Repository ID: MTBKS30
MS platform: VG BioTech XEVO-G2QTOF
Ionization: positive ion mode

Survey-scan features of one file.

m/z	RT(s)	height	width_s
121.064	439	1.5e2	3
487.258	439	1.3e2	5
112.518	439	1.5e2	18
188.955	440	1.6e2	3
102.011	440	1.2e2	19
228.268	440	1.7e2	4
230.248	441	5.7e2	4
184.984	441	3.1e2	10
295.230	441	1.3e2	4
499.234	442	8.0e2	2
499.224	442	4.9e2	3
224.167	442	2.2e2	3
467.246	442	1.7e2	7
527.234	443	7.9e2	3
169.086	443	7.7e2	4
417.246	443	4.8e2	2
312.212	443	2.3e2	6
113.018	443	1.8e2	8
269.187	443	1.7e2	5
169.975	443	1.5e2	5
941.539	444	5.1e2	4
285.611	444	3.6e2	5
977.572	444	2.9e2	3
517.243	444	2.7e2	4
532.331	444	2.2e2	4
534.339	444	5.3e2	4
264.102	444	2.2e2	3
525.234	444	1.9e2	6
249.165	444	1.9e2	4
569.293	444	1.5e2	4
511.275	444	1.5e2	4
275.629	444	1.4e2	5
267.637	444	1.4e2	6
527.241	445	7.7e2	3
423.294	445	4.1e2	6
285.117	445	3.1e2	4
535.246	445	2.4e2	3
163.040	445	2.1e2	13
528.234	445	1.8e2	5
433.242	445	1.4e2	7
143.069	445	1.4e2	6
265.158	446	7.5e2	4
423.288	446	7.0e2	5
997.515	446	3.4e2	2
469.250	446	2.0e2	6
110.018	446	2.0e2	5
150.029	446	1.3e2	5
186.955	446	1.8e2	8
1120.122	446	1.8e2	4
509.230	447	6.6e2	5
283.172	447	3.8e2	6
157.998	447	3.1e2	6
266.168	447	1.4e2	6
488.305	448	8.1e2	6
223.094	448	1.7e2	5
261.053	448	1.4e2	6
110.022	448	1.4e2	4
183.102	448	1.3e2	6
224.163	448	1.8e2	4
223.990	448	1.3e2	7
511.233	448	1.3e2	5
139.987	450	2.4e2	6
184.989	450	2.3e2	4
295.224	450	1.6e2	6
437.266	450	2.3e2	5
537.254	450	3.6e2	3
387.180	451	1.9e2	1
158.006	451	3.4e2	2
269.213	451	1.4e2	2
158.001	451	5.1e2	15
453.266	451	3.7e2	5
471.270	451	2.7e2	3
405.285	451	2.7e2	1
169.979	451	1.5e2	2
102.013	451	1.4e2	9
488.294	452	2.4e2	5
128.951	452	1.7e2	3
94.045	452	1.5e2	2
184.985	452	2.4e2	1
111.521	452	2.0e2	15
674.375	452	1.9e2	3
142.122	452	1.9e2	5
139.989	452	1.7e2	4
295.231	452	1.6e2	2
224.160	452	1.3e2	1
496.280	452	2.4e2	2
469.262	452	2.9e2	4
433.229	452	1.5e2	3
438.276	452	1.3e2	2
509.221	452	1.3e2	3
435.254	453	4.5e2	3
112.518	453	1.9e2	6
467.249	453	1.3e2	3
163.038	454	2.0e2	20
514.326	454	1.9e2	3
486.284	454	1.8e2	5
269.208	454	1.8e2	1
485.256	454	1.7e2	4
186.983	454	2.1e2	7
423.301	454	1.4e2	2
295.226	454	1.3e2	3
514.308	454	2.6e2	3
268.175	454	2.0e2	3
560.337	454	1.7e2	3
532.323	455	3.8e2	5
130.008	455	2.6e2	6
560.347	455	2.0e2	3
608.298	455	1.6e2	3
225.182	455	1.4e2	3
169.083	455	3.2e2	5
327.131	455	2.2e2	2
717.369	455	1.7e2	6
480.267	455	1.7e2	3
211.166	455	1.6e2	3
496.276	455	7.0e2	4
306.618	455	2.6e2	1
533.319	456	2.0e2	3
514.331	456	1.7e2	5
185.155	456	1.4e2	7
441.297	456	1.4e2	3
553.238	456	3.1e2	6
211.172	456	1.3e2	3
560.334	456	2.5e2	2
718.380	456	2.0e2	3
188.960	456	1.3e2	7
184.984	457	4.2e2	3
91.505	457	1.5e2	8
479.259	457	4.9e2	4
186.954	457	2.0e2	5
1003.559	457	1.9e2	7
718.407	457	1.2e2	3
111.520	459	3.7e2	4
139.987	459	2.9e2	7
110.021	459	2.6e2	4
469.268	459	2.1e2	5
533.329	459	1.8e2	5
417.241	460	6.9e2	5
265.162	460	3.1e2	3
510.245	460	2.0e2	6
269.210	460	1.6e2	5
182.960	460	1.3e2	5
153.131	460	1.3e2	4
311.205	460	4.4e2	3
113.018	460	2.3e2	3
1004.077	460	2.1e2	5
265.155	460	3.2e2	5
454.262	460	2.7e2	5
142.122	460	1.6e2	6
128.949	461	1.8e2	2
490.300	461	1.5e2	5
186.957	461	1.4e2	8
555.348	461	1.3e2	2
517.335	461	3.5e2	6
510.229	461	2.9e2	4
1003.337	461	1.4e2	6
293.191	462	2.1e2	4
454.273	462	1.5e2	3
186.983	462	1.5e2	4
433.231	462	1.5e2	5
469.257	462	6.9e2	3
516.324	462	5.5e2	2
453.261	462	5.1e2	8
90.502	462	2.3e2	2
94.044	462	1.6e2	10
169.974	462	1.6e2	3
149.930	462	1.4e2	8
436.252	463	3.8e2	2
502.319	463	1.6e2	3
311.223	463	1.3e2	6
269.190	463	1.3e2	2
184.986	463	4.3e2	5
433.249	463	1.9e2	4
507.225	463	1.6e2	2
470.253	463	1.5e2	2
140.993	463	1.3e2	3
172.169	463	8.3e2	3
511.191	463	3.4e2	3
171.141	463	1.6e2	1
486.278	463	1.3e2	3
110.018	463	2.7e2	7
142.124	463	2.2e2	2
251.202	463	2.1e2	3
514.314	463	2.0e2	6
472.267	463	1.4e2	2
471.276	464	4.9e2	4
511.214	464	2.1e2	3
268.176	464	1.9e2	4
113.016	464	1.8e2	6
130.003	464	1.5e2	3
509.245	464	3.4e2	2
130.007	464	2.7e2	4
147.932	464	1.6e2	3
497.285	464	1.3e2	5
111.522	464	2.8e2	5
186.983	464	1.7e2	2
1003.575	464	2.5e2	3
130.965	464	2.5e2	1
608.286	464	1.5e2	3
311.192	464	1.4e2	3
163.146	464	1.3e2	3
510.236	464	1.3e2	1
112.518	464	1.2e2	11
311.198	465	4.2e2	2
142.119	465	1.4e2	2
139.986	465	3.7e2	2
91.505	465	1.7e2	8
624.279	465	1.5e2	5
472.273	465	1.4e2	2
158.961	465	3.6e2	5
223.988	465	1.7e2	2
141.982	465	1.6e2	6
199.168	465	1.4e2	4
182.984	465	1.3e2	5
269.218	465	1.3e2	4
169.088	465	2.2e2	4
454.279	465	1.5e2	3
293.195	465	1.4e2	2
267.174	466	7.8e2	7
224.168	466	2.1e2	3
265.154	466	2.0e2	4
148.058	466	1.3e2	5
184.984	466	3.7e2	8
1003.326	466	2.4e2	2
469.258	466	7.2e2	5
435.247	466	4.8e2	4
283.609	466	2.0e2	4
434.250	466	1.8e2	4
274.603	466	1.4e2	3
525.228	467	3.4e2	4
434.235	467	3.3e2	4
415.225	467	3.2e2	4
265.164	467	1.7e2	4
128.949	467	1.7e2	4
1003.595	467	1.6e2	5
130.008	468	2.6e2	14
197.153	468	1.5e2	5
112.517	469	1.5e2	5
163.039	469	2.0e2	3
115.965	469	1.4e2	4
802.853	469	1.2e2	5
188.957	469	2.1e2	2
441.299	469	1.5e2	8
156.988	470	1.4e2	7
213.187	470	1.3e2	3
224.164	470	3.0e2	2
525.218	470	2.4e2	2
1003.570	470	2.2e2	1
186.979	470	1.8e2	7
182.960	470	1.6e2	3
142.124	470	2.5e2	3
624.283	471	1.5e2	6
487.275	471	1.3e2	4
1003.310	471	1.3e2	3
163.147	471	1.4e2	1
269.213	471	3.2e2	2
163.039	471	1.5e2	3
94.045	471	1.3e2	9
199.167	471	1.6e2	4
469.256	472	2.0e2	12
435.259	472	2.0e2	3
295.225	472	1.6e2	10
147.931	472	1.5e2	3
111.518	472	1.7e2	2
130.050	472	1.6e2	4
140.994	472	1.3e2	5
319.299	472	5.7e2	4
169.977	473	1.4e2	3
153.125	473	1.3e2	4
532.321	473	4.2e2	4
319.313	473	2.3e2	2
224.160	473	1.6e2	2
113.018	473	1.6e2	7
182.987	473	1.3e2	2
532.336	474	3.2e2	4
182.964	474	1.6e2	2
269.209	474	1.3e2	2
452.258	474	2.6e2	4
533.317	474	1.5e2	2
283.603	475	1.9e2	3
608.287	475	1.4e2	4
525.234	475	4.7e2	4
91.501	475	1.3e2	5
113.015	475	1.5e2	2
487.271	476	2.0e2	5
295.209	476	1.5e2	6
327.195	476	4.4e2	5
186.980	476	1.7e2	3
485.255	476	1.3e2	6
435.257	478	4.4e2	7
139.987	478	3.0e2	6
435.242	478	2.3e2	4
170.092	478	2.3e2	5
155.083	478	1.7e2	6
190.959	478	1.3e2	6
986.604	479	6.0e2	5
296.122	479	5.7e2	5
980.489	479	5.5e2	4
123.081	479	3.8e2	5
211.170	479	1.6e2	7
571.338	479	1.4e2	6
102.034	479	1.3e2	5
514.320	480	3.4e2	6
125.093	480	3.0e2	5
502.316	480	2.1e2	6
517.330	480	4.6e2	4
511.232	480	1.7e2	5
223.990	481	1.8e2	9
91.504	481	1.7e2	3
493.238	481	1.5e2	2
295.230	482	2.2e2	4
281.243	482	1.6e2	4
112.518	482	3.0e2	2
500.339	482	2.4e2	2
437.269	483	2.8e2	1
165.982	483	1.2e2	2
90.505	483	3.7e2	1
163.040	483	2.3e2	2
113.020	483	1.9e2	2
268.176	483	1.9e2	3
128.108	483	1.3e2	2
224.164	483	3.1e2	2
195.992	483	1.8e2	2
498.266	483	1.5e2	1
297.240	484	2.2e2	1
453.257	484	2.1e2	5
139.985	484	2.5e2	1
113.015	484	2.0e2	2
497.275	484	2.0e2	1
186.956	484	1.6e2	2
94.045	484	1.4e2	3
147.932	484	1.4e2	4
281.247	485	3.3e2	8
186.982	485	2.6e2	6
158.003	485	3.4e2	4
184.981	485	2.4e2	3
149.928	485	1.2e2	5
129.125	485	2.3e2	5
224.169	485	1.8e2	3
151.037	485	1.4e2	2
111.521	487	3.8e2	7
433.248	487	1.6e2	4
281.241	487	1.4e2	3
523.208	487	2.9e2	5
131.532	487	1.6e2	5
530.315	487	1.4e2	5
143.039	487	1.4e2	6
608.283	487	1.3e2	3
431.221	488	6.8e2	4
413.215	488	1.9e2	3
268.178	488	1.7e2	4
169.083	488	1.7e2	2
295.225	488	1.7e2	5
524.219	488	1.4e2	3
468.248	488	3.3e2	1
269.192	488	2.4e2	4
273.593	488	2.4e2	3
153.126	488	2.1e2	5
188.952	488	1.3e2	2
437.269	489	6.5e2	2
469.256	489	1.7e2	3
500.337	490	5.5e2	3
493.241	490	2.0e2	3
156.990	490	1.6e2	1
142.122	490	1.5e2	2
435.252	490	5.8e2	3
169.086	490	3.2e2	8
435.237	490	1.4e2	2
438.269	490	3.6e2	4
223.991	490	2.2e2	3
486.287	490	5.6e2	4
491.217	490	3.7e2	3
265.155	490	2.7e2	2
498.320	491	5.1e2	3
158.003	491	5.0e2	2
269.187	491	2.5e2	3
437.278	491	2.2e2	2
112.517	491	1.8e2	3
514.325	491	5.5e2	2
451.250	491	3.4e2	4
417.246	491	2.0e2	1
141.983	491	1.9e2	10
110.020	491	2.8e2	5
407.233	491	1.6e2	2
514.310	492	5.6e2	2
498.331	492	3.1e2	2
470.278	492	2.5e2	1
454.265	492	1.9e2	5
151.035	492	1.6e2	3
233.190	492	4.2e2	3
507.218	492	2.4e2	3
186.979	492	2.4e2	4
436.259	492	2.0e2	2
307.230	492	1.3e2	2
325.238	492	8.4e2	4
453.253	492	3.4e2	1
507.224	492	1.8e2	1
130.012	492	1.8e2	3
148.062	492	1.6e2	1
472.319	492	1.6e2	3
227.196	492	1.4e2	3
